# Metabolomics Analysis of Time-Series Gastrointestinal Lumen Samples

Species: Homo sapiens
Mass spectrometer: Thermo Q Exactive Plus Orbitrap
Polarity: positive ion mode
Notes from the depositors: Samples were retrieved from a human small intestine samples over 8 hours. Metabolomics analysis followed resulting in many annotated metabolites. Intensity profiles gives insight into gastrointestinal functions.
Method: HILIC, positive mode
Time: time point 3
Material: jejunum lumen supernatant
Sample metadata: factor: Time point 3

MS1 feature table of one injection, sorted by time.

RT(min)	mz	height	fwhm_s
9.29	111.092	2.2e6	6
9.29	256.091	1.7e6	3
9.29	248.125	1.4e6	3
9.29	185.054	8.6e5	3
9.29	305.146	8.3e5	3
9.29	677.363	7.0e5	3
9.29	227.065	6.7e5	5
9.29	319.141	6.7e5	4
9.29	327.128	5.9e5	2
9.29	270.107	3.4e5	2
9.29	409.220	3.0e5	3
9.29	727.327	2.9e5	2
9.30	368.155	1.5e6	3
9.30	480.123	3.0e5	2
9.31	246.182	2.2e6	3
9.31	111.092	2.0e6	1
9.31	750.387	5.8e5	4
9.31	416.263	5.4e5	3
9.31	412.145	4.0e5	3
9.32	276.120	2.6e6	3
9.32	102.128	1.3e6	5
9.32	226.080	9.0e5	3
9.32	275.136	8.4e5	3
9.32	175.145	8.1e5	3
9.32	83.061	7.0e5	7
9.32	223.075	6.2e5	3
9.32	297.118	4.7e5	3
9.32	375.697	4.4e5	4
9.32	647.301	3.9e5	3
9.32	298.102	3.6e5	3
9.32	214.109	3.1e5	20
9.33	720.369	2.0e6	4
9.33	802.344	1.2e6	3
9.33	475.243	9.4e5	3
9.33	90.092	8.7e5	8
9.33	442.278	6.5e5	3
9.33	360.688	5.4e5	3
9.33	742.347	4.9e5	5
9.33	188.140	2.9e5	4
9.33	444.210	2.8e5	6
9.33	501.231	2.7e5	3
9.33	133.061	2.7e5	2
9.33	401.162	2.4e5	4
9.34	281.659	1.9e6	5
9.34	344.140	1.7e6	4
9.34	190.083	1.5e6	3
9.34	562.311	1.3e6	5
9.34	371.691	1.0e6	3
9.34	331.235	3.7e5	3
9.35	212.065	1.3e6	3
9.35	623.316	1.1e6	3
9.35	214.036	4.8e5	2
9.35	277.104	4.7e5	3
9.35	539.295	2.7e5	3
9.35	407.233	4.8e5	4
9.35	645.298	3.8e5	3
9.36	294.113	2.6e6	2
9.36	189.160	8.7e5	3
9.36	214.031	6.3e5	9
9.36	576.264	2.9e5	3
9.36	316.095	2.4e5	3
9.36	181.028	2.4e5	10
9.36	91.058	2.3e5	11
9.37	439.187	2.9e5	3
9.38	338.183	1.1e6	4
9.39	88.076	2.5e6	9
9.39	137.064	1.9e6	14
9.39	448.205	1.1e6	2
9.39	122.097	8.1e5	7
9.39	505.227	6.9e5	3
9.39	470.187	5.4e5	3
9.39	254.134	4.3e5	9
9.39	499.300	3.0e5	3
9.39	527.209	3.0e5	2
9.39	564.264	2.8e5	2
9.39	235.093	1.5e6	3
9.39	89.108	9.3e5	3
9.39	253.086	7.3e5	4
9.39	257.075	4.7e5	3
9.39	387.132	3.6e5	3
9.39	398.204	3.1e5	3
9.39	369.139	2.9e5	3
9.39	503.187	2.4e5	2
9.40	118.065	2.1e6	4
9.40	261.120	3.5e5	3
9.41	256.091	1.5e6	3
9.41	204.099	7.6e5	3
9.41	163.072	5.0e5	3
9.41	226.080	4.7e5	3
9.41	404.252	4.2e5	3
9.41	283.102	3.2e5	3
9.41	446.274	3.2e5	3
9.42	420.189	1.4e6	3
9.42	102.128	1.3e6	7
9.42	284.086	1.2e6	3
9.42	374.168	6.3e5	3
9.42	295.097	5.2e5	3
9.43	75.100	1.1e6	10
9.43	396.150	8.1e5	2
9.43	83.061	7.1e5	2
9.43	88.112	7.0e5	55
9.43	334.126	4.4e5	4
9.43	305.146	2.0e6	3
9.43	426.247	1.9e6	3
9.43	139.123	1.5e6	25
9.43	213.627	8.9e5	3
9.43	116.107	8.0e5	35
9.43	324.168	4.9e5	5
9.43	161.129	4.2e5	3
9.44	310.177	2.0e6	5
9.44	327.128	1.5e6	3
9.44	561.326	9.4e5	4
9.44	312.168	5.7e5	4
9.45	275.136	2.3e6	3
9.45	111.092	2.0e6	7
9.45	280.097	9.7e5	3
9.45	438.236	9.0e5	3
9.45	214.150	4.9e5	7
9.45	297.118	4.6e5	3
9.45	302.079	3.8e5	3
9.45	573.326	2.6e5	4
9.46	246.182	1.8e6	3
9.46	306.131	8.4e5	4
9.46	328.113	3.9e5	4
9.47	264.120	7.8e5	3
9.47	477.247	7.5e5	3
9.47	453.211	3.5e5	9
9.47	367.199	9.4e5	3
9.47	347.230	8.0e5	4
9.47	286.102	4.2e5	3
9.47	491.226	3.9e5	3
9.47	570.215	2.4e5	2
9.48	298.102	7.5e5	3
9.48	659.281	6.3e5	8
9.48	295.060	3.2e5	4
9.48	437.176	3.0e5	3
9.49	88.076	2.6e6	5
9.49	276.120	1.9e6	3
9.49	510.760	1.7e6	4
9.49	561.300	9.4e5	3
9.49	766.370	8.2e5	3
9.49	521.751	4.3e5	3
9.50	102.128	1.3e6	4
9.50	773.381	4.7e5	4
9.50	476.273	3.1e5	3
9.50	523.198	3.0e5	3
9.50	380.204	2.8e5	5
9.50	217.082	4.8e5	3
9.50	257.075	3.2e5	4
9.51	235.093	1.4e6	4
9.51	291.131	9.3e5	2
9.51	313.113	5.6e5	2
9.51	249.146	5.1e5	6
9.51	341.108	3.4e5	2
9.52	193.083	2.5e6	2
9.52	256.091	1.6e6	2
9.52	497.284	1.0e6	5
9.52	269.087	5.6e5	2
9.52	321.141	4.7e5	2
9.52	215.064	4.6e5	2
9.52	504.736	2.4e5	4
9.53	335.157	1.0e6	2
9.53	357.139	3.9e5	2
9.53	369.189	3.3e5	3
9.53	362.168	2.5e5	2
9.54	190.083	1.9e6	3
9.54	212.065	9.6e5	3
9.54	375.225	9.6e5	3
9.54	83.061	7.7e5	27
9.54	173.056	4.3e5	3
9.54	373.116	3.4e5	3
9.54	351.134	3.1e5	3
9.55	118.065	2.4e6	9
9.55	261.120	1.9e6	3
9.55	542.306	1.0e6	3
9.55	283.102	8.9e5	3
9.55	74.094	2.5e5	8
9.55	242.075	1.8e6	2
9.55	115.103	9.9e5	3
9.55	170.093	6.5e5	3
9.55	587.316	5.3e5	3
9.55	202.083	3.8e5	2
9.55	332.157	3.7e5	2
9.55	452.176	2.9e5	2
9.55	157.075	2.9e5	3
9.55	430.194	2.7e5	2
9.56	110.072	2.6e6	3
9.56	272.173	1.7e6	3
9.56	160.102	1.1e6	3
9.56	244.167	6.1e5	2
9.56	178.059	4.8e5	3
9.56	416.161	3.5e5	2
9.56	292.115	3.4e5	3
9.56	315.204	2.7e5	2
9.56	183.091	2.6e5	3
9.56	404.252	2.4e5	2
9.57	118.087	2.5e6	54
9.57	75.100	1.0e6	9
9.57	413.215	9.2e5	3
9.57	247.105	3.0e5	2
9.58	207.111	2.4e5	2
9.58	102.128	1.5e6	13
9.58	214.147	6.6e5	13
9.58	307.680	5.4e5	6
9.58	160.023	4.3e5	217
9.59	181.157	2.0e6	6
9.59	90.092	1.1e6	7
9.59	409.718	3.7e5	3
9.59	183.161	2.4e5	3
9.60	176.116	2.7e6	7
9.60	356.275	1.9e6	3
9.60	371.214	1.3e6	4
9.60	523.344	1.1e6	3
9.60	130.098	9.7e5	6
9.60	116.071	8.3e5	6
9.60	514.300	8.3e5	4
9.60	158.093	8.0e5	6
9.60	70.065	6.1e5	4
9.60	434.262	4.1e5	3
9.60	355.269	3.0e5	2
9.60	530.387	2.5e5	2
9.61	197.102	1.2e6	5
9.61	262.104	5.2e5	2
9.61	292.199	4.5e5	4
9.61	318.142	3.3e5	4
9.61	545.325	2.5e5	3
9.61	214.035	5.9e5	6
9.62	220.094	7.3e5	3
9.64	339.665	9.3e5	4
9.64	214.148	7.2e5	13
9.65	294.162	1.1e6	3
9.65	587.316	3.8e5	4
9.65	178.059	3.5e5	10
9.65	633.285	3.2e5	2
9.65	247.105	9.0e5	2
9.65	590.316	3.0e5	3
9.65	175.134	2.8e5	7
9.66	129.103	2.7e6	2
9.66	244.166	8.8e5	5
9.66	101.079	5.7e5	273
9.66	269.086	3.8e5	3
9.66	315.203	3.5e5	4
9.66	250.104	2.9e5	3
9.66	393.210	2.7e5	2
9.67	213.099	2.3e6	6
9.67	272.173	1.4e6	5
9.67	92.131	9.5e5	3
9.67	532.274	8.6e5	4
9.67	122.097	8.2e5	25
9.67	293.219	8.1e5	3
9.67	115.103	5.0e5	7
9.67	349.139	3.2e5	3
9.67	177.145	2.9e5	3
9.67	321.141	2.7e5	2
9.67	91.125	2.7e5	2
9.67	101.108	2.6e5	3
9.67	142.004	2.6e5	35
9.68	169.095	2.7e6	3
9.68	110.072	1.3e6	4
9.68	258.111	9.0e5	6
9.68	157.081	8.2e5	7
9.68	154.157	5.2e5	3
9.68	381.189	5.1e5	6
9.68	175.075	4.8e5	5
9.68	191.077	4.7e5	4
9.68	184.074	3.2e5	7
9.68	77.039	1.8e6	32
9.68	214.031	6.6e5	3
9.68	375.225	3.1e5	5
9.69	72.081	2.3e6	11
9.69	115.123	7.7e5	36
9.69	95.049	5.9e5	40
9.69	214.106	4.9e5	48
9.69	249.096	2.7e5	3
9.70	367.173	1.2e6	5
9.70	110.072	1.1e6	3
9.70	423.221	4.5e5	3
9.70	318.142	2.8e5	3
9.70	340.124	2.5e5	5
9.70	731.369	2.5e5	2
9.71	117.099	1.3e6	1
9.71	262.104	5.1e5	3
9.71	345.214	3.0e5	4
9.71	299.097	2.7e5	2
9.71	133.098	7.3e5	3
9.71	277.115	6.1e5	3
9.71	72.078	5.0e5	3
9.72	90.092	1.5e6	6
9.72	548.220	1.4e6	3
9.72	301.188	1.1e6	5
9.72	526.238	8.3e5	3
9.72	359.205	7.7e5	3
9.72	263.623	2.4e5	5
9.73	246.157	2.6e6	3
9.73	284.136	8.8e5	5
9.73	322.125	2.6e5	4
9.73	503.211	2.4e5	3
9.74	111.092	2.1e6	22
9.74	218.151	1.6e6	6
9.74	285.120	6.3e5	4
9.74	221.077	3.6e5	3
9.74	480.195	2.7e5	3
9.75	118.065	2.2e6	14
9.75	257.125	1.2e6	4
9.75	386.216	4.7e5	3
9.75	321.141	2.6e5	3
9.76	118.087	2.2e6	3
9.76	280.115	4.6e5	2
9.77	333.665	8.6e5	3
9.77	353.181	4.1e5	3
9.77	666.322	2.6e5	2
9.78	214.035	6.1e5	5
9.78	72.081	2.6e6	4
9.79	243.110	1.3e6	3
9.79	349.136	5.3e5	2
9.79	380.192	4.7e5	3
9.80	276.168	9.1e5	3
9.80	385.184	3.8e5	2
9.81	140.996	3.0e5	2
9.81	374.710	3.0e5	3
9.82	341.189	2.9e5	4
9.82	502.265	7.6e5	3
9.82	371.168	2.7e5	3
9.83	72.081	2.7e6	3
9.83	213.099	2.1e6	5
9.83	184.986	1.9e6	5
9.83	102.128	1.5e6	9
9.83	143.959	7.2e5	5
9.83	95.049	5.5e5	6
9.83	139.988	5.3e5	6
9.83	140.996	4.2e5	2
9.83	400.231	3.8e5	4
9.83	145.955	3.0e5	5
9.83	161.970	2.6e5	4
9.83	600.296	2.5e5	3
9.83	355.696	2.4e5	4
9.84	214.100	1.3e6	26
9.84	186.981	7.8e5	4
9.84	116.972	3.9e5	5
9.86	284.136	6.8e5	5
9.86	364.147	3.1e5	2
9.86	486.270	2.8e5	5
9.86	294.149	3.4e5	3
9.86	386.130	2.6e5	3
9.88	360.135	3.4e5	3
9.88	376.148	3.1e5	2
9.88	382.117	2.5e5	3
9.88	550.300	2.5e5	3
9.88	576.228	2.3e5	3
9.89	304.162	1.7e6	4
9.89	285.120	5.2e5	4
9.89	346.210	4.1e5	3
9.89	460.241	3.0e5	5
9.90	243.109	6.8e5	4
9.90	461.273	4.9e5	3
9.90	443.237	4.5e5	4
9.90	344.158	2.3e5	3
9.90	270.120	2.3e6	5
9.90	232.141	2.2e6	4
9.90	214.145	4.9e5	4
9.90	484.216	2.4e5	3
9.91	415.231	9.3e5	3
9.91	204.135	8.9e5	4
9.91	437.213	2.4e5	3
9.93	276.156	9.2e5	5
9.94	275.172	9.6e5	3
9.94	478.247	7.6e5	3
9.94	122.097	7.2e5	8
9.94	688.291	5.3e5	2
9.94	361.184	2.5e5	3
9.94	710.274	2.5e5	2
9.95	141.001	2.7e6	4
9.95	88.112	6.5e5	21
9.95	300.131	2.9e5	5
9.95	115.123	6.7e5	4
9.96	88.076	2.6e6	2
9.96	262.152	2.1e6	4
9.96	90.092	2.0e6	2
9.96	214.035	5.6e5	3
9.97	256.127	3.9e5	3
9.97	427.195	2.6e5	4
9.98	83.061	5.9e5	10
9.98	102.128	1.5e6	7
9.98	290.147	7.6e5	4
9.98	214.030	4.4e5	4
9.99	362.213	1.2e6	4
10.00	261.157	2.2e6	5
10.00	95.049	6.0e5	8
10.00	262.141	5.8e5	5
10.01	289.163	2.1e6	3
10.01	90.092	2.1e6	3
10.01	214.151	4.0e5	2
10.02	115.123	6.8e5	10
10.02	245.057	6.8e5	4
10.02	318.178	2.5e5	3
10.03	580.223	2.6e5	2
10.04	88.112	5.6e5	2
10.04	241.032	5.6e5	4
10.04	332.194	2.4e5	3
10.04	116.107	8.3e5	36
